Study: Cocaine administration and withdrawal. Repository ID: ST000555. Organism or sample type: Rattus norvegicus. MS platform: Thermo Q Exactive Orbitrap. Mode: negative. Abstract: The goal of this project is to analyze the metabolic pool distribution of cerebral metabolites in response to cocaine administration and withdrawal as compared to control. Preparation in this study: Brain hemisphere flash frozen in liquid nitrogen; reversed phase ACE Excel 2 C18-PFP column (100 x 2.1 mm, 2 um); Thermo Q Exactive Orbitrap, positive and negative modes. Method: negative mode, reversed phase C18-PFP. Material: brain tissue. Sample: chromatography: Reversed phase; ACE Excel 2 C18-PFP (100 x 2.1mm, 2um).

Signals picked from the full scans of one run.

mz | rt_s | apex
839.0 | 174 | 1.6e4
240.2 | 174 | 1.1e4
847.6 | 174 | 1.1e4
880.7 | 174 | 1.0e4
975.6 | 174 | 9.9e3
861.7 | 174 | 9.9e3
424.2 | 174 | 9.7e3
495.3 | 174 | 9.1e3
540.2 | 174 | 8.3e3
207.0 | 174 | 8.2e3
355.3 | 174 | 7.8e3
298.2 | 174 | 7.8e3
986.7 | 174 | 7.2e3
234.0 | 174 | 6.6e3
447.1 | 174 | 6.5e3
671.4 | 174 | 6.4e3
319.2 | 174 | 6.3e3
756.9 | 174 | 6.2e3
494.4 | 174 | 6.2e3
431.2 | 174 | 6.1e3
527.3 | 174 | 6.0e3
333.2 | 174 | 6.0e3
586.2 | 174 | 5.4e3
715.9 | 174 | 5.4e3
763.2 | 174 | 5.4e3
665.1 | 174 | 5.4e3
622.1 | 175 | 2.4e4
302.2 | 175 | 1.9e4
638.0 | 175 | 1.3e4
872.9 | 175 | 1.1e4
636.3 | 175 | 1.1e4
845.1 | 175 | 1.0e4
863.0 | 175 | 9.8e3
660.0 | 175 | 8.4e3
258.2 | 175 | 8.2e3
286.3 | 175 | 7.8e3
645.8 | 175 | 7.7e3
977.1 | 175 | 7.4e3
664.1 | 175 | 6.7e3
519.3 | 175 | 6.6e3
297.2 | 175 | 6.6e3
679.0 | 175 | 6.6e3
457.1 | 175 | 6.3e3
994.6 | 175 | 6.1e3
906.2 | 175 | 5.9e3
827.1 | 175 | 5.9e3
353.2 | 175 | 5.6e3
439.1 | 175 | 5.5e3
923.1 | 175 | 3.0e4
849.2 | 175 | 2.0e4
933.7 | 175 | 1.9e4
614.6 | 175 | 1.2e4
748.2 | 175 | 1.1e4
383.1 | 175 | 1.1e4
578.0 | 175 | 1.0e4
438.3 | 175 | 1.0e4
573.2 | 175 | 8.8e3
960.7 | 175 | 8.2e3
635.1 | 175 | 8.0e3
942.6 | 175 | 7.5e3
932.6 | 175 | 7.3e3
779.9 | 175 | 7.2e3
296.1 | 175 | 6.4e3
984.4 | 175 | 6.0e3
562.9 | 175 | 5.7e3
711.2 | 175 | 5.4e3
581.1 | 176 | 3.0e4
558.4 | 176 | 2.7e4
922.3 | 176 | 2.6e4
559.4 | 176 | 2.5e4
445.9 | 176 | 2.5e4
583.2 | 176 | 2.1e4
958.8 | 176 | 1.7e4
803.9 | 176 | 1.2e4
272.2 | 176 | 1.1e4
982.2 | 176 | 1.0e4
734.1 | 176 | 1.0e4
980.3 | 176 | 9.7e3
957.9 | 176 | 8.3e3
867.9 | 176 | 8.2e3
733.1 | 176 | 8.0e3
585.3 | 176 | 7.3e3
757.9 | 176 | 6.7e3
781.1 | 176 | 6.4e3
945.9 | 176 | 6.2e3
913.2 | 176 | 5.7e3
281.4 | 176 | 5.6e3
912.3 | 176 | 5.4e3
897.2 | 176 | 1.2e4
943.7 | 176 | 1.1e4
920.1 | 176 | 1.0e4
909.0 | 176 | 1.0e4
758.3 | 176 | 9.4e3
732.0 | 176 | 9.3e3
459.1 | 176 | 6.9e3
795.9 | 176 | 6.1e3
213.2 | 176 | 6.1e3
965.7 | 176 | 5.9e3
270.1 | 176 | 3.0e4
491.1 | 176 | 2.6e4
835.9 | 176 | 1.1e4
628.2 | 176 | 9.7e3
760.3 | 176 | 8.1e3
884.5 | 176 | 6.8e3
834.6 | 176 | 6.8e3
910.8 | 176 | 6.6e3
988.8 | 176 | 6.0e3
747.2 | 177 | 1.7e4
761.0 | 177 | 8.2e3
782.4 | 177 | 5.4e3
888.7 | 177 | 2.8e4
382.0 | 177 | 2.2e4
384.1 | 177 | 9.3e3
193.0 | 177 | 6.2e3
991.2 | 178 | 3.1e4
764.8 | 178 | 1.1e4
458.0 | 178 | 1.0e4
767.0 | 178 | 8.4e3
720.2 | 178 | 2.7e4
601.9 | 178 | 9.4e3
604.0 | 179 | 7.4e3
603.0 | 179 | 6.4e3
777.9 | 179 | 5.8e3
777.0 | 179 | 9.3e3
660.9 | 179 | 6.6e3
768.2 | 179 | 6.4e3
882.5 | 179 | 6.3e3
667.2 | 179 | 5.8e3
907.7 | 179 | 5.8e3
735.5 | 180 | 1.9e4
774.0 | 180 | 1.6e4
642.4 | 180 | 9.5e3
945.2 | 180 | 5.7e3
287.1 | 181 | 2.3e4
775.2 | 181 | 2.0e4
241.1 | 181 | 1.5e4
271.1 | 181 | 1.3e4
759.2 | 181 | 1.1e4
411.2 | 181 | 6.1e3
242.2 | 181 | 5.5e3
528.3 | 181 | 3.4e4
770.4 | 181 | 3.0e4
377.2 | 181 | 2.7e4
903.4 | 181 | 1.2e4
397.2 | 181 | 1.2e4
574.0 | 181 | 7.5e3
350.1 | 182 | 3.5e4
726.1 | 182 | 2.3e4
847.1 | 182 | 1.3e4
795.1 | 182 | 9.9e3
471.2 | 182 | 1.7e4
465.2 | 182 | 8.3e3
227.1 | 182 | 7.4e3
846.5 | 182 | 6.8e3
253.2 | 183 | 1.6e4
713.4 | 183 | 1.1e4
338.3 | 183 | 8.5e3
961.0 | 183 | 7.6e3
921.2 | 183 | 5.9e3
507.3 | 183 | 7.7e3
241.1 | 184 | 9.7e3
314.3 | 184 | 6.1e3
981.1 | 184 | 5.7e3
970.2 | 184 | 3.3e4
283.1 | 184 | 2.7e4
471.3 | 184 | 2.0e4
373.1 | 184 | 1.8e4
880.7 | 184 | 1.6e4
736.6 | 184 | 6.0e3
970.7 | 185 | 2.5e4
638.9 | 185 | 1.2e4
880.2 | 185 | 1.1e4
305.2 | 185 | 6.4e3
224.1 | 185 | 1.1e4
558.2 | 185 | 1.1e4
553.2 | 185 | 9.7e3
988.9 | 185 | 5.8e3
603.3 | 185 | 5.7e3
558.9 | 186 | 3.2e4
656.4 | 186 | 5.5e3
740.1 | 186 | 6.6e3
377.0 | 186 | 5.6e3
803.2 | 187 | 9.5e3
328.0 | 188 | 1.2e4
491.1 | 188 | 8.5e3
300.2 | 188 | 7.3e3
327.1 | 188 | 5.9e3
615.2 | 188 | 5.7e3
228.1 | 188 | 3.6e4
790.0 | 188 | 1.4e4
771.8 | 188 | 1.3e4
225.1 | 188 | 1.1e4
627.2 | 188 | 7.2e3
846.1 | 188 | 6.6e3
468.3 | 188 | 5.9e3
754.0 | 189 | 3.2e4
998.8 | 189 | 3.2e4
619.4 | 189 | 3.0e4
773.7 | 189 | 2.9e4
996.7 | 189 | 2.6e4
